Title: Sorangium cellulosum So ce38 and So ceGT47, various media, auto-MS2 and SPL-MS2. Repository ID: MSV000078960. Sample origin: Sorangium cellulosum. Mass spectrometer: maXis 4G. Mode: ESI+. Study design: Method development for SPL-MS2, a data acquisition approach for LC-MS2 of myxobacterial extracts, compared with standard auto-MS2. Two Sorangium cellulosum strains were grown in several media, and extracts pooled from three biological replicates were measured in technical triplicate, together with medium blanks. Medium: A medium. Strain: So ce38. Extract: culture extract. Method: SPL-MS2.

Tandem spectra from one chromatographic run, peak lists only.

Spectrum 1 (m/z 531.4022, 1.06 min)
(152.058 2710) (266.088 10000) (267.091 1124) (268.097 486) (415.122 448)

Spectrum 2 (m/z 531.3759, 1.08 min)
(152.057 1877) (266.088 10000) (267.091 1355) (282.162 424)

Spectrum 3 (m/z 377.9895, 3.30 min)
(198.066 466) (243.088 10000) (244.090 1794) (359.134 825)

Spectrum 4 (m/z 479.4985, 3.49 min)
(199.180 8281) (200.183 1334) (227.174 3555) (228.180 895) (236.092 1539) (249.161 1620) (253.118 10000) (254.121 1396)
(277.154 1853) (315.658 1343)

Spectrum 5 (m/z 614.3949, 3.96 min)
(213.159 7539) (216.098 5229) (258.108 6118) (259.092 6016) (276.118 6265) (295.139 5483) (313.150 8228) (412.218 7129)
(428.249 10000) (541.333 5991)

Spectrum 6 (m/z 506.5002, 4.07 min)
(171.113 1281) (199.143 617) (219.149 7705) (220.151 1454) (247.144 10000) (248.148 1996) (260.160 1742) (346.212 2502)
(347.214 1038) (417.247 548)

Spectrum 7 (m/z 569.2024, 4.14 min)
(227.103 2168) (257.124 3105) (356.144 3293) (385.182 1553) (417.211 1387) (455.212 3000) (467.735 2241) (476.740 10000)
(477.241 5107) (477.741 1953)

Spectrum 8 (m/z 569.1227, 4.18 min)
(227.102 2094) (257.124 2391) (356.145 3179) (368.156 1120) (455.213 2015) (467.733 1976) (468.233 1898) (476.739 10000)
(477.241 5547) (477.741 1442)

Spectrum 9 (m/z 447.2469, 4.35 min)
(271.060 10000) (272.063 1949) (405.758 1255) (406.260 584)

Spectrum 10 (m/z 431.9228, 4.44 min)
(185.129 1038) (200.105 695) (224.102 1893) (242.114 2690) (267.143 775) (271.060 10000) (272.062 1221) (295.142 811)
(302.150 753) (313.148 1221)

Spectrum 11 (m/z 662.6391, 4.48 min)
(185.130 477) (242.114 659) (313.150 1001) (331.160 10000) (332.164 1428) (332.194 403) (374.870 411) (478.229 1925)

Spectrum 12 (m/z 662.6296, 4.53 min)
(213.122 741) (242.113 1031) (313.151 921) (331.161 10000) (332.161 1532) (332.195 871) (394.193 551) (478.230 2192)
(655.834 571)

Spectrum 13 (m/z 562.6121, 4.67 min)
(187.108 10000) (188.111 1755) (217.134 1825) (229.118 3250) (230.122 873) (245.130 1675) (330.178 933) (334.176 5063)
(335.179 1594) (376.187 1154)

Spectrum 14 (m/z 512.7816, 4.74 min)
(199.180 3242) (215.139 854) (227.175 7944) (228.179 1716) (283.143 523) (298.212 10000) (299.215 1726) (369.284 1111)
(397.282 698)

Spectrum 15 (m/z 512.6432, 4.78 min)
(199.180 2683) (200.185 438) (215.139 766) (227.175 6724) (228.178 789) (284.197 792) (298.212 10000) (299.216 1830)
(369.285 911) (397.280 657)

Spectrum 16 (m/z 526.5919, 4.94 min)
(191.117 4043) (199.108 2810) (227.103 9497) (277.117 2251) (347.192 5107) (374.171 8628) (417.223 10000) (417.725 5361)
(418.225 2637) (460.273 2295)

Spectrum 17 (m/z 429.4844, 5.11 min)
(185.103 1774) (213.123 6724) (217.134 8550) (218.135 1876) (237.135 2532) (245.127 3677) (254.160 10000) (255.163 2134)
(369.223 3792) (401.229 3767)

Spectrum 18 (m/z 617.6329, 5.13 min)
(169.097 544) (219.148 1400) (247.144 2627) (258.145 10000) (259.147 1375) (368.158 847) (371.226 1011) (372.229 700)
(457.276 925) (465.212 1530)

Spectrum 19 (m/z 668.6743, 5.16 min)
(199.108 1620) (205.100 1978) (227.102 3987) (276.132 1730) (277.118 2495) (295.128 1451) (374.167 1044) (392.181 10000)
(393.183 3479) (463.216 1571)

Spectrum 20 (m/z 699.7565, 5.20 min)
(356.145 1842) (467.734 1675) (536.273 10000) (536.775 4253) (537.277 1382) (607.293 9614) (607.796 6973) (608.297 2485)
(609.807 3826) (610.309 2585)

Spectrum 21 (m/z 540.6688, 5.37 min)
(185.165 2722) (199.180 1050) (213.160 10000) (214.162 1790) (227.175 2878) (229.154 1658) (312.228 7451) (313.231 1700)
(326.242 2532) (425.311 1138)

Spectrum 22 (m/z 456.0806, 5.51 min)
(199.180 8164) (200.183 1469) (213.159 543) (227.176 10000) (228.179 1597) (229.154 2262) (231.170 1542)

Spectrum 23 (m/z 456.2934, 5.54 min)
(185.164 562) (199.180 7651) (200.184 1171) (213.160 454) (227.175 10000) (228.178 977) (229.154 3059) (231.169 2644)
(340.258 516)

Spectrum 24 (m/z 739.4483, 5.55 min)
(199.180 2795) (227.176 3933) (257.125 2358) (299.171 4690) (341.219 5654) (412.255 10000) (413.258 2284) (455.214 2820)
(476.741 2622) (497.344 2482)

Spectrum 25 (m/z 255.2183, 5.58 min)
(171.080 728) (181.065 2505) (199.076 10000) (200.079 1446) (209.061 679) (227.070 7859) (228.073 1204) (237.054 3278)
(238.058 564)

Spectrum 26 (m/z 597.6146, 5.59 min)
(227.175 1187) (255.066 4272) (270.181 10000) (271.184 2063) (355.268 1370) (369.248 2382) (383.264 5015) (384.267 1754)
(454.338 1090) (482.333 1241)

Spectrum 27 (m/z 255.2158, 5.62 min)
(171.081 672) (181.065 1783) (199.075 10000) (200.079 1075) (209.060 660) (210.068 439) (227.070 7127) (228.073 862)
(237.054 2764) (238.057 641)

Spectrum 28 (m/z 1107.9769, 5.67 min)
(295.102 887) (421.345 5693) (422.349 2250) (439.356 10000) (440.360 3782) (457.366 4207) (458.369 1461) (553.387 904)
(571.395 893) (615.387 1323)

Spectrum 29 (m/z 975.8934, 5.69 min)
(263.201 988) (381.314 831) (421.345 3486) (422.349 881) (439.356 7358) (440.360 2944) (457.366 10000) (458.370 2937)
(615.386 1019) (633.397 831)

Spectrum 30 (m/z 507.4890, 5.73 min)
(217.133 10000) (218.137 1017) (245.128 8174) (246.131 1891) (263.138 3823) (264.142 825) (360.192 2244) (392.195 2739)
(393.199 569) (496.213 665)
